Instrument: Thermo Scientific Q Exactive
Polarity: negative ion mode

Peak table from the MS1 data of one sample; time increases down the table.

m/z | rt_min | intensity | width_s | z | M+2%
232.012 | 10.86 | 8.8e4 | 17 | - | -
127.897 | 10.86 | 7.7e4 | 17 | - | -
119.947 | 10.86 | 7.5e4 | 60 | - | -
134.865 | 10.86 | 6.8e4 | 17 | - | -
114.056 | 10.86 | 6.8e4 | 25 | - | -
134.973 | 10.86 | 6.4e4 | 37 | - | -
319.128 | 10.86 | 6.1e4 | 13 | - | -
260.007 | 10.86 | 6.0e4 | 34 | - | -
348.005 | 10.86 | 5.5e4 | 24 | - | -
534.152 | 10.86 | 5.4e4 | 18 | - | -
187.061 | 10.86 | 5.2e4 | 7 | - | -
164.035 | 10.86 | 4.4e4 | 51 | - | -
96.985 | 10.86 | 4.1e4 | 40 | - | -
299.136 | 10.86 | 4.0e4 | 7 | - | -
157.006 | 10.86 | 3.8e4 | 14 | - | -
413.087 | 10.86 | 3.8e4 | 8 | - | -
146.082 | 10.86 | 3.7e4 | 10 | - | -
212.060 | 10.88 | 4.2e5 | 15 | 1 | -
179.038 | 10.88 | 4.0e5 | 104 | - | -
76.970 | 10.88 | 3.8e5 | 36 | - | -
255.133 | 10.88 | 3.7e5 | 11 | 1 | -
349.092 | 10.88 | 2.8e5 | 11 | 1 | 37
117.115 | 10.88 | 2.1e5 | 15 | - | -
289.071 | 10.88 | 1.8e5 | 13 | - | -
233.151 | 10.88 | 1.3e5 | 11 | - | -
125.899 | 10.88 | 1.3e5 | 17 | - | -
120.016 | 10.88 | 1.1e5 | 63 | - | -
132.868 | 10.88 | 1.1e5 | 20 | - | -
238.067 | 10.88 | 9.6e4 | 13 | - | -
122.022 | 10.88 | 8.1e4 | 23 | - | -
232.050 | 10.88 | 7.7e4 | 17 | - | -
274.061 | 10.88 | 7.2e4 | 20 | - | -
161.045 | 10.88 | 6.7e4 | 13 | - | -
222.016 | 10.88 | 6.3e4 | 27 | - | -
147.946 | 10.88 | 5.7e4 | 15 | - | -
174.030 | 10.88 | 4.6e4 | 10 | - | -
214.072 | 10.88 | 4.6e4 | 28 | - | -
136.016 | 10.88 | 4.2e4 | 102 | - | -
220.179 | 10.88 | 4.1e4 | 68 | - | -
276.932 | 10.88 | 4.1e4 | 8 | - | -
89.926 | 10.88 | 4.0e4 | 7 | - | -
138.988 | 10.88 | 3.9e4 | 23 | - | -
123.902 | 10.90 | 4.0e5 | 20 | - | -
117.034 | 10.90 | 2.1e5 | 15 | - | -
125.900 | 10.90 | 1.6e5 | 20 | - | -
291.066 | 10.90 | 6.3e4 | 13 | - | -
190.040 | 10.90 | 6.2e4 | 18 | - | -
134.866 | 10.90 | 6.1e4 | 15 | - | -
148.952 | 10.90 | 5.9e4 | 30 | - | -
254.107 | 10.90 | 5.6e4 | 11 | - | -
136.863 | 10.90 | 5.0e4 | 14 | - | -
225.052 | 10.90 | 4.6e4 | 30 | - | -
80.012 | 10.90 | 4.0e4 | 34 | - | -
112.052 | 10.95 | 2.8e5 | 13 | - | -
200.054 | 10.95 | 2.2e5 | 17 | - | -
130.135 | 10.95 | 1.7e5 | 50 | - | -
96.977 | 10.95 | 1.6e5 | 75 | - | -
117.035 | 10.95 | 1.4e5 | 16 | - | -
225.015 | 10.95 | 1.1e5 | 21 | - | -
214.049 | 10.95 | 7.2e4 | 18 | - | -
78.919 | 10.95 | 4.9e4 | 14 | - | -
262.028 | 10.95 | 4.9e4 | 17 | - | -
166.957 | 10.95 | 4.0e4 | 31 | - | -
157.067 | 10.95 | 3.7e4 | 14 | - | -
166.014 | 10.97 | 8.2e4 | 47 | - | -
258.083 | 10.97 | 6.7e4 | 17 | - | -
85.029 | 11.00 | 1.1e5 | 44 | - | -
144.975 | 11.00 | 8.6e4 | 36 | - | -
116.972 | 11.00 | 6.7e4 | 40 | - | -
259.119 | 11.00 | 4.5e4 | 6 | - | -
91.030 | 11.00 | 4.3e4 | 13 | - | -
130.134 | 11.02 | 1.5e5 | 6 | - | -
157.098 | 11.02 | 8.9e4 | 17 | - | -
114.937 | 11.02 | 7.2e4 | 20 | - | -
141.070 | 11.02 | 7.1e4 | 13 | - | -
95.010 | 11.02 | 6.4e4 | 9 | - | -
155.083 | 11.02 | 6.2e4 | 14 | - | -
122.967 | 11.02 | 5.3e4 | 34 | - | -
154.947 | 11.05 | 2.8e5 | 74 | - | -
211.000 | 11.07 | 1.0e5 | 44 | - | -
106.041 | 11.09 | 3.1e5 | 17 | - | -
130.040 | 11.09 | 1.5e5 | 41 | - | -
94.951 | 11.09 | 6.7e4 | 30 | - | -
204.913 | 11.09 | 5.2e4 | 27 | - | -
184.968 | 11.09 | 4.0e4 | 21 | - | -
131.035 | 11.12 | 2.9e5 | 13 | - | -
204.971 | 11.12 | 2.0e5 | 33 | - | -
286.974 | 11.12 | 5.2e4 | 26 | - | -
180.926 | 11.12 | 5.0e4 | 31 | - | -
181.009 | 11.14 | 3.2e5 | 41 | 1 | 33
112.052 | 11.14 | 3.1e5 | 16 | - | -
188.939 | 11.14 | 1.7e5 | 31 | - | -
115.070 | 11.14 | 1.6e5 | 255 | - | -
100.986 | 11.14 | 1.2e5 | 44 | - | -
246.981 | 11.14 | 1.0e5 | 36 | - | -
270.943 | 11.14 | 8.7e4 | 24 | - | -
162.960 | 11.16 | 2.9e5 | 24 | - | -
95.010 | 11.16 | 7.3e4 | 44 | - | -
182.988 | 11.16 | 5.4e4 | 44 | - | -
228.932 | 11.19 | 1.9e5 | 21 | - | -
198.954 | 11.19 | 7.0e4 | 78 | - | -
173.957 | 11.21 | 4.6e4 | 51 | - | -
101.981 | 11.24 | 4.9e4 | 26 | - | -
244.906 | 11.24 | 3.8e4 | 23 | - | -
143.991 | 11.26 | 7.1e4 | 34 | - | -
294.904 | 11.26 | 5.7e4 | 21 | - | -
310.935 | 11.26 | 4.5e4 | 23 | - | -
145.051 | 11.28 | 1.3e5 | 14 | - | -
116.112 | 11.31 | 3.9e5 | 14 | - | -
136.892 | 11.31 | 1.2e5 | 20 | - | -
135.895 | 11.31 | 4.4e4 | 19 | - | -
236.953 | 11.33 | 7.1e4 | 11 | - | -
195.906 | 11.33 | 6.8e4 | 17 | - | -
104.034 | 11.38 | 1.8e5 | 6 | - | -
367.027 | 11.38 | 4.3e4 | 8 | - | -
122.045 | 11.40 | 3.0e5 | 6 | - | -
112.052 | 11.40 | 2.9e5 | 10 | - | -
87.027 | 11.40 | 2.7e5 | 6 | - | -
283.998 | 11.40 | 5.5e4 | 10 | - | -
207.031 | 11.40 | 3.8e4 | 10 | - | -
475.133 | 11.43 | 1.2e5 | 21 | - | -
247.946 | 11.43 | 7.5e4 | 11 | - | -
103.022 | 11.45 | 2.5e5 | 6 | - | -
74.003 | 11.45 | 2.4e5 | 7 | - | -
250.076 | 11.45 | 1.4e5 | 33 | - | -
130.039 | 11.45 | 1.3e5 | 24 | - | -
127.040 | 11.45 | 7.7e4 | 119 | - | -
380.153 | 11.45 | 7.6e4 | 8 | - | -
227.005 | 11.45 | 4.7e4 | 31 | - | -
92.062 | 11.47 | 4.1e5 | 7 | - | -
245.219 | 11.47 | 3.9e5 | 7 | - | -
359.125 | 11.47 | 3.5e5 | 21 | - | -
156.027 | 11.47 | 3.4e5 | 10 | - | -
74.044 | 11.47 | 3.2e5 | 7 | - | -
207.058 | 11.47 | 2.6e5 | 39 | - | -
118.082 | 11.47 | 2.2e5 | 7 | - | -
123.092 | 11.47 | 1.5e5 | 7 | - | -
167.134 | 11.47 | 1.3e5 | 7 | - | -
105.072 | 11.47 | 1.2e5 | 8 | - | -
251.048 | 11.47 | 1.0e5 | 17 | - | -
144.111 | 11.47 | 8.8e4 | 121 | - | -
248.973 | 11.47 | 7.1e4 | 149 | - | -
381.107 | 11.47 | 5.5e4 | 14 | - | -
85.018 | 11.47 | 4.3e4 | 27 | - | -
116.969 | 11.47 | 4.0e4 | 14 | - | -
189.047 | 11.47 | 3.9e4 | 13 | - | -
339.200 | 11.50 | 5.9e4 | 35 | - | -
287.090 | 11.50 | 5.5e4 | 10 | - | -
288.054 | 11.50 | 5.5e4 | 13 | - | -
301.152 | 11.50 | 4.8e4 | 17 | - | -
114.016 | 11.50 | 4.1e4 | 15 | - | -
455.142 | 11.50 | 3.7e4 | 31 | - | -
145.030 | 11.52 | 3.6e5 | 28 | - | -
118.001 | 11.52 | 2.7e5 | 8 | - | -
158.034 | 11.52 | 2.1e5 | 36 | - | -
123.005 | 11.52 | 2.1e5 | 18 | - | -
116.032 | 11.52 | 2.0e5 | 8 | - | -
158.939 | 11.52 | 1.9e5 | 29 | - | -
220.949 | 11.52 | 1.5e5 | 29 | - | -
365.147 | 11.52 | 9.1e4 | 19 | - | -
249.069 | 11.52 | 8.9e4 | 32 | - | -
265.148 | 11.52 | 8.3e4 | 35 | - | -
101.013 | 11.52 | 4.8e4 | 14 | - | -
187.041 | 11.52 | 4.2e4 | 7 | - | -
116.080 | 11.52 | 4.1e4 | 15 | - | -
228.205 | 11.52 | 4.0e4 | 20 | - | -
76.039 | 11.54 | 4.3e5 | 10 | - | -
269.059 | 11.54 | 8.9e4 | 35 | - | -
334.128 | 11.54 | 8.6e4 | 11 | - | -
151.061 | 11.54 | 7.1e4 | 14 | - | -
360.129 | 11.54 | 7.0e4 | 20 | - | -
86.024 | 11.54 | 7.0e4 | 8 | - | -
225.054 | 11.54 | 6.1e4 | 7 | - | -
461.149 | 11.54 | 5.5e4 | 11 | - | -
188.056 | 11.54 | 4.1e4 | 7 | - | -
564.233 | 11.57 | 3.5e5 | 28 | - | -
120.057 | 11.57 | 3.1e5 | 11 | - | -
130.135 | 11.57 | 1.2e5 | 22 | - | -
88.040 | 11.57 | 9.1e4 | 10 | - | -
259.077 | 11.57 | 7.7e4 | 6 | - | -
165.059 | 11.57 | 7.7e4 | 15 | - | -
185.112 | 11.57 | 7.5e4 | 22 | - | -
147.048 | 11.57 | 5.5e4 | 19 | - | -
223.157 | 11.57 | 5.3e4 | 19 | - | -
379.064 | 11.57 | 5.2e4 | 31 | - | -
219.046 | 11.57 | 5.2e4 | 31 | - | -
378.378 | 11.57 | 4.3e4 | 25 | - | -
222.047 | 11.59 | 4.1e5 | 28 | - | -
117.033 | 11.59 | 3.4e5 | 11 | - | -
377.139 | 11.59 | 3.3e5 | 28 | - | -
379.381 | 11.59 | 2.6e5 | 8 | - | -
174.038 | 11.59 | 1.6e5 | 32 | - | -
563.231 | 11.59 | 1.2e5 | 29 | - | -
141.070 | 11.59 | 9.3e4 | 49 | - | -
413.116 | 11.59 | 8.8e4 | 26 | - | -
136.024 | 11.59 | 8.5e4 | 10 | - | -
185.039 | 11.59 | 8.5e4 | 21 | - | -
93.039 | 11.59 | 7.7e4 | 7 | - | -
95.976 | 11.59 | 7.5e4 | 11 | - | -
136.102 | 11.59 | 7.0e4 | 22 | - | -
